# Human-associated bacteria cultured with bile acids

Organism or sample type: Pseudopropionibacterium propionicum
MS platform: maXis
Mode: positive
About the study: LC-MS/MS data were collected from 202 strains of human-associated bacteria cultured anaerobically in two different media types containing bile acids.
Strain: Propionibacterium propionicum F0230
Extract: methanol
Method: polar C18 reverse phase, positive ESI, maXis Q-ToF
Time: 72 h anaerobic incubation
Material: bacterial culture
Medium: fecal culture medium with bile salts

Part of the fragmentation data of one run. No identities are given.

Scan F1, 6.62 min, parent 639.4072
80.950   0.151
90.980   0.065
140.961   0.047
190.977   0.066
200.945   0.098
203.150   0.097
226.822   0.068
227.878   0.051
254.887   0.056
282.017   0.065
294.923   0.044
300.811   0.051
302.173   0.069
311.297   0.069
315.278   0.047
352.900   0.074
368.178   0.062
368.883   0.068
389.244   0.050
390.210   0.033
419.335   0.035
420.852   0.077
437.192   0.094
437.270   0.063
438.084   0.045
439.206   0.094
505.238   0.075
510.807   0.062
625.244   0.050
628.636   0.030
639.406   1.000

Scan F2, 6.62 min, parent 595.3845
90.975   0.145
175.031   0.043
184.888   0.063
184.979   0.034
190.930   0.090
200.953   0.107
221.044   0.064
226.953   0.097
232.978   0.060
243.173   0.084
252.245   0.052
252.876   0.091
284.830   0.060
312.322   0.079
319.228   0.054
320.862   0.057
322.121   0.049
322.859   0.051
346.790   0.042
358.373   0.060
392.324   0.076
453.280   0.066
466.960   0.078
523.829   0.066
524.293   0.030
563.335   0.057
592.575   0.039
593.375   0.052
595.386   1.000

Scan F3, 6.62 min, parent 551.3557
149.063   0.052
162.905   0.056
200.951   0.027
202.111   0.033
210.993   0.052
225.191   0.039
226.947   0.036
252.867   0.041
262.101   0.024
345.181   0.024
345.232   0.065
397.284   0.055
409.275   0.036
465.213   0.035
489.213   0.037
494.241   0.030
506.420   0.034
530.210   0.044
548.351   0.040
548.503   0.057
551.355   1.000

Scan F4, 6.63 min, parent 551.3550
90.979   0.098
140.962   0.108
158.964   0.152
163.069   0.060
181.083   0.073
184.884   0.116
185.888   0.075
202.171   0.108
208.914   0.054
231.054   0.052
244.842   0.083
254.246   0.079
276.198   0.089
277.209   0.083
282.275   0.048
291.895   0.077
324.846   0.073
335.172   0.064
343.135   0.050
345.182   0.110
345.236   0.079
347.176   0.091
382.235   0.064
413.258   0.056
437.254   0.176
461.288   0.056
465.243   0.060
472.278   0.054
489.312   0.068
491.100   0.093
509.280   0.077
532.376   0.048
548.370   0.052
549.231   0.044
549.516   0.093
551.355   1.000

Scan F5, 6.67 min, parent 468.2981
80.947   0.293
123.079   0.293
124.087   0.271
157.028   0.193
184.894   0.150
185.980   0.328
200.952   0.250
222.893   0.279
241.038   0.221
244.869   0.236
286.836   0.307
325.925   0.307
331.015   0.200
331.222   0.428
334.192   0.328
344.230   0.293
345.131   0.307
356.264   0.243
377.158   0.164
408.252   0.328
420.103   0.328
421.095   0.179
423.165   0.150
465.287   0.236
465.425   0.157
466.322   0.157
468.299   1.000

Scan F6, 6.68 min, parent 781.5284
86.095   0.045
87.100   0.049
90.976   0.096
100.110   0.056
146.980   0.115
157.080   0.058
158.965   0.106
164.994   0.052
174.958   0.094
184.075   0.242
202.991   0.043
216.926   0.066
223.117   0.053
226.951   0.142
228.996   0.046
242.940   0.053
247.006   0.050
310.838   0.042
310.932   0.042
313.215   0.045
315.201   0.046
336.933   0.043
343.235   0.052
347.114   0.060
375.924   0.042
376.813   0.045
413.822   0.059
497.845   0.048
510.949   0.058
515.126   0.067
541.164   0.050
576.605   0.056
677.742   0.048
722.566   0.088
779.509   0.046
781.526   1.000

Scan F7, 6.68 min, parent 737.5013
86.095   0.041
104.106   0.033
122.976   0.038
125.003   0.043
128.957   0.050
184.073   0.842
185.080   0.136
189.123   0.039
200.952   0.084
204.088   0.042
226.946   0.080
232.089   0.042
267.270   0.035
343.140   0.038
346.839   0.052
352.831   0.041
360.858   0.053
364.967   0.039
402.842   0.033
437.201   0.052
464.873   0.050
491.187   0.036
498.823   0.037
504.386   0.067
510.677   0.057
526.723   0.037
536.960   0.038
574.914   0.048
655.474   0.037
673.519   0.071
691.509   0.035
734.556   0.042
735.433   0.078
735.481   0.072
735.560   0.101
737.501   1.000

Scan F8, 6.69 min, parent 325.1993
80.946   0.066
90.980   0.083
175.151   0.080
184.886   0.047
185.893   0.076
186.892   0.096
215.142   0.091
242.094   0.055
269.136   0.125
297.241   0.063
307.288   0.060
310.313   0.103
325.197   1.000

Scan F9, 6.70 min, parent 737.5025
86.096   0.034
124.999   0.084
127.045   0.040
128.955   0.087
137.135   0.033
158.963   0.034
174.973   0.035
184.075   1.000
185.055   0.039
200.949   0.074
226.950   0.071
227.952   0.038
252.879   0.038
264.941   0.042
326.898   0.061
329.206   0.037
362.938   0.045
368.880   0.035
378.908   0.032
407.932   0.042
420.818   0.051
500.159   0.047
509.338   0.039
594.545   0.040
600.992   0.044
621.010   0.034
673.517   0.032
691.513   0.048
706.830   0.035
737.504   0.603

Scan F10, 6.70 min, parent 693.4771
91.980   0.055
158.962   0.106
162.904   0.060
184.886   0.087
200.949   0.082
216.923   0.161
226.959   0.089
282.830   0.051
285.818   0.041
288.926   0.101
294.872   0.065
296.894   0.076
320.860   0.044
325.187   0.057
327.822   0.098
336.921   0.096
352.951   0.040
360.220   0.052
360.320   0.046
362.942   0.057
374.910   0.106
385.245   0.062
410.095   0.049
420.884   0.074
441.297   0.057
443.165   0.055
466.770   0.041
553.533   0.063
601.102   0.052
630.534   0.040
639.017   0.055
673.499   0.044
674.490   0.066
675.167   0.049
689.566   0.060
693.476   1.000

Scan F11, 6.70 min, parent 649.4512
118.971   0.045
175.035   0.041
184.081   0.058
184.889   0.037
188.993   0.036
212.014   0.063
218.928   0.070
226.952   0.181
252.876   0.038
264.273   0.069
265.272   0.037
268.003   0.058
292.886   0.043
303.902   0.071
310.923   0.066
315.880   0.040
325.199   0.039
337.238   0.036
343.220   0.035
375.903   0.052
377.249   0.045
378.815   0.036
379.250   0.033
418.286   0.051
443.312   0.056
444.860   0.046
459.120   0.044
537.023   0.055
590.229   0.036
592.996   0.044
606.397   0.048
613.390   0.053
646.402   0.074
647.309   0.035
647.348   0.036
649.452   1.000

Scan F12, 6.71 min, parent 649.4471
140.971   0.046
158.979   0.078
184.892   0.090
200.950   0.146
203.084   0.044
215.142   0.103
216.920   0.076
226.952   0.068
242.944   0.105
264.269   0.223
266.079   0.070
310.924   0.085
320.869   0.063
322.980   0.061
375.025   0.055
378.924   0.042
380.106   0.042
381.295   0.048
404.744   0.061
405.755   0.052
409.742   0.055
434.896   0.065
479.086   0.053
512.243   0.052
562.132   0.042
616.353   0.079
647.438   0.055
649.448   1.000

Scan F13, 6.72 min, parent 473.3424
168.104   0.057
189.053   0.079
191.033   0.065
200.954   0.140
213.057   0.084
218.901   0.057
231.064   0.043
263.157   0.053
284.991   0.063
289.090   0.079
303.245   0.112
335.156   0.063
374.263   0.061
376.870   0.055
470.387   0.049
471.332   0.073
473.344   1.000

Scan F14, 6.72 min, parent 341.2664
79.052   0.072
81.071   0.174
83.084   0.101
93.070   0.166
95.088   0.096
100.056   0.081
100.076   0.170
101.082   0.089
107.082   0.116
108.089   0.087
153.160   0.094
159.037   0.085
165.055   0.067
182.897   0.074
238.071   0.069
238.224   0.087
284.265   0.085
299.151   0.107
339.346   0.141
341.265   1.000

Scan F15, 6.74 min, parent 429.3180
90.977   1.000
130.961   0.080
158.964   0.755
159.968   0.106
182.895   0.090
184.888   0.123
186.880   0.068
204.096   0.090
226.949   0.394
287.150   0.078
295.921   0.099
373.276   0.061
373.413   0.064
426.367   0.064
427.302   0.097
429.319   0.453

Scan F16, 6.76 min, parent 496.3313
83.061   0.275
90.977   0.835
133.981   0.049
134.965   0.078
158.964   1.000
159.961   0.052
184.883   0.065
205.196   0.109
226.878   0.099
226.952   0.857
244.852   0.080
266.876   0.101
288.992   0.056
294.865   0.036
296.917   0.096
297.277   0.058
311.322   0.042
334.241   0.054
345.179   0.058
354.064   0.047
368.242   0.070
369.354   0.060
379.219   0.061
430.279   0.061
437.198   0.107
440.851   0.107
441.800   0.072
479.072   0.040
493.214   0.058
493.451   0.136
494.380   0.047
496.324   0.235

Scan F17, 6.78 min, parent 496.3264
80.950   0.075
83.064   0.152
90.977   1.000
158.963   0.895
184.887   0.200
221.122   0.075
226.839   0.055
226.873   0.174
226.952   0.958
253.104   0.057
267.119   0.045
291.158   0.055
293.205   0.073
294.873   0.067
311.838   0.057
312.837   0.085
322.128   0.075
333.125   0.047
361.005   0.053
381.243   0.121
425.226   0.097
427.306   0.077
493.220   0.049
493.299   0.109
494.224   0.067
494.313   0.144
496.329   0.771

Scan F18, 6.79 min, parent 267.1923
83.932   0.181
102.127   0.181
109.098   0.142
128.956   0.260
135.016   0.172
177.065   0.260
186.221   1.000
265.183   0.113

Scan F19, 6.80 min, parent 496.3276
90.975   0.245
130.971   0.064
158.964   1.000
182.895   0.059
184.889   0.084
200.951   0.069
207.995   0.099
212.239   0.174
224.881   0.109
226.875   0.059
226.949   0.416
228.869   0.064
240.266   0.117
244.852   0.166
256.264   0.049
267.735   0.069
267.752   0.082
268.800   0.052
283.253   0.057
284.257   0.047
341.137   0.060
400.244   0.055
405.328   0.134
427.201   0.065
431.320   0.049
452.333   0.055
464.766   0.062
465.256   0.081
478.379   0.072
479.326   0.047
493.223   0.042
493.303   0.069
493.400   0.065
496.328   0.569

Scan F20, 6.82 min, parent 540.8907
90.977   0.059
99.121   0.076
101.073   0.088
102.094   0.071
142.969   0.059
158.966   0.050
184.896   0.101
200.955   1.000
217.162   0.076
226.950   0.198
227.884   0.084
228.048   0.067
252.877   0.151
256.264   0.177
257.266   0.120
268.983   0.059
283.274   0.063
311.195   0.053
311.299   0.260
314.895   0.038
318.870   0.088
346.996   0.101
374.218   0.097
412.228   0.118
455.246   0.069
461.039   0.065
467.319   0.080
468.294   0.044
494.250   0.059
497.003   0.050
520.284   0.050
537.574   0.053
538.390   0.073

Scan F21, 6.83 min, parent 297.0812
90.977   1.000
91.979   0.104
97.064   0.100
123.042   0.104
136.023   0.061
158.969   0.084
179.062   0.106
184.890   0.454
185.096   0.071
185.889   0.077
198.217   0.086
207.031   0.083
225.184   0.096
237.116   0.069
266.015   0.065
267.004   0.104
281.169   0.067
282.054   0.079
284.033   0.090

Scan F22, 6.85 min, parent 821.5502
184.074   1.000
185.077   0.135
642.578   0.058
766.568   0.047
821.562   0.147

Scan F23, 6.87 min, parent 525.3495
90.978   0.046
99.085   0.049
128.956   0.036
164.919   0.037
184.892   0.138
225.056   0.039
240.267   0.041
252.876   0.175
256.266   0.043
268.305   0.040
270.318   0.036
273.041   0.034
283.151   0.041
283.192   0.041
283.264   0.066
320.868   0.058
325.068   0.047
344.788   0.035
346.788   0.105
349.167   0.066
352.838   0.036
374.224   0.032
385.250   0.032
388.854   0.040
401.168   0.049
440.982   0.050
451.129   0.053
469.253   0.042
487.188   0.048
509.553   0.065
522.358   0.033
522.596   0.144
522.801   0.054
523.282   0.082
523.606   0.087
525.353   1.000

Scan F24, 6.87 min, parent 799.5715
184.074   1.000
185.079   0.039
200.952   0.059
226.952   0.105
320.860   0.041
355.232   0.031
355.273   0.103
388.854   0.042
456.834   0.036

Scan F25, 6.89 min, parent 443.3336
90.974   0.139
96.093   0.049
128.949   0.149
132.992   0.098
172.961   0.073
178.056   0.078
184.892   0.067
206.092   0.073
210.186   0.092
242.850   0.092
247.169   0.071
277.026   0.063
283.261   0.080
304.977   0.057
441.210   0.088
443.337   1.000

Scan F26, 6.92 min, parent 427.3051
90.977   0.825
97.066   0.063
102.126   0.062
119.051   0.062
123.036   0.065
137.058   0.068
158.964   0.356
162.907   0.047
184.890   0.130
184.984   0.102
185.150   0.055
198.995   0.063
205.046   0.060
216.048   0.077
226.957   0.115
242.856   0.083
243.093   0.075
333.084   0.060
355.170   0.075
357.247   0.043
427.305   1.000

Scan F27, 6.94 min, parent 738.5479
124.999   0.023
158.962   0.082
184.076   0.250
200.952   0.101
226.954   0.045
231.131   0.021
253.879   0.032
264.931   0.043
266.907   0.032
266.999   0.027
282.826   0.026
319.953   0.029
340.971   0.037
352.832   0.028
352.914   0.024
379.932   0.024
394.313   0.039
394.886   0.023
404.937   0.024
534.509   0.022
537.841   0.021
547.348   0.020
558.451   0.025
578.511   0.024
603.426   0.023
665.369   0.035
673.503   0.044
689.181   0.022
691.511   0.028
693.507   0.029
700.994   0.033
706.477   0.025
735.517   0.145
736.488   0.053
736.526   0.078
738.551   1.000

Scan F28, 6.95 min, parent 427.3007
86.099   0.059
90.887   0.032
90.978   0.522
127.114   0.063
158.963   0.582
167.103   0.058
184.071   0.055
184.893   0.176
189.021   0.052
223.971   0.056
226.908   0.045
226.949   0.229
315.116   0.042
347.246   0.045
371.246   0.045
374.050   0.040
425.294   0.189
425.361   0.072
427.307   1.000

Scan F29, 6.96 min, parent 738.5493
86.096   0.023
90.977   0.023
125.001   0.029
126.043   0.037
157.039   0.025
158.960   0.021
168.060   0.024
184.072   0.121
186.912   0.036
193.046   0.036
200.960   0.069
226.924   0.023
226.951   0.056
264.933   0.048
277.161   0.024
284.998   0.029
352.831   0.045
362.928   0.044
430.913   0.021
444.148   0.036
488.812   0.028
531.174   0.026
559.484   0.025
567.891   0.021
576.505   0.024
599.501   0.024
665.152   0.023
691.526   0.025
692.555   0.033
694.497   0.024
698.903   0.027
735.518   0.067
735.989   0.021
736.515   0.038
736.952   0.021
738.550   1.000

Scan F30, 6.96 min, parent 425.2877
90.977   0.089
97.061   0.086
135.115   0.137
151.150   0.094
172.912   0.099
175.146   0.074
184.889   0.287
185.885   0.051
197.079   0.069
208.069   0.081
218.919   0.137
226.879   0.086
227.957   0.053
244.840   0.058
246.187   0.058
285.208   0.089
288.154   0.107
289.189   0.076
301.137   0.124
302.139   0.089
315.124   0.102
369.204   0.076
377.243   0.173
383.236   0.152
387.295   0.142
422.218   0.084
423.336   0.112
425.291   1.000

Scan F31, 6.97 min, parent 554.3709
96.090   0.053
148.032   0.056
153.997   0.082
158.965   0.146
198.126   0.059
216.924   0.316
226.925   0.065
226.950   0.264
253.269   0.056
264.908   0.068
281.008   0.062
283.260   0.103
284.260   0.073
284.818   0.073
286.319   0.097
299.065   0.078
307.260   0.058
311.298   0.074
350.275   0.050
350.867   0.062
351.003   0.047
369.014   0.070
375.973   0.059
411.387   0.047
415.270   0.073
433.199   0.050
437.267   0.050
484.268   0.053
506.528   0.079
512.307   0.053
515.333   0.064
516.282   0.053
550.981   0.081
551.396   0.050
551.648   0.202
554.369   1.000

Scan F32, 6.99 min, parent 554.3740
90.976   0.048
158.961   0.039
184.117   0.049
200.957   0.034
216.926   0.165
224.082   0.029
226.953   0.203
238.928   0.043
239.122   0.036
240.222   0.030
281.892   0.042
283.171   0.024
283.263   0.035
284.822   0.032
286.296   0.043
295.155   0.025
302.830   0.042
306.160   0.042
311.295   0.135
313.299   0.035
332.927   0.037
347.196   0.030
350.998   0.048
378.301   0.048
420.822   0.029
422.337   0.041
485.105   0.028
510.962   0.031
513.249   0.035
522.274   0.031
550.633   0.042
551.355   0.068
551.554   0.048
551.632   0.099
552.637   0.031
554.372   1.000

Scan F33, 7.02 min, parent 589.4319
80.952   0.116
133.067   0.062
140.075   0.076
182.895   0.118
184.889   0.325
200.907   0.084
200.951   0.135
217.045   0.084
218.920   0.076
224.891   0.070
242.959   0.102
248.884   0.076
250.884   0.098
252.877   0.695
281.298   0.072
282.199   0.060
284.815   0.092
311.300   0.116
312.303   0.054
314.045   0.084
320.864   0.277
368.882   0.070
404.752   0.058
433.194   0.062
436.233   0.070
442.332   0.060
505.316   0.070
515.288   0.088
522.998   0.062
553.859   0.096
554.874   0.076
574.025   0.072
585.374   0.064
587.305   0.076
587.552   0.623
589.432   1.000
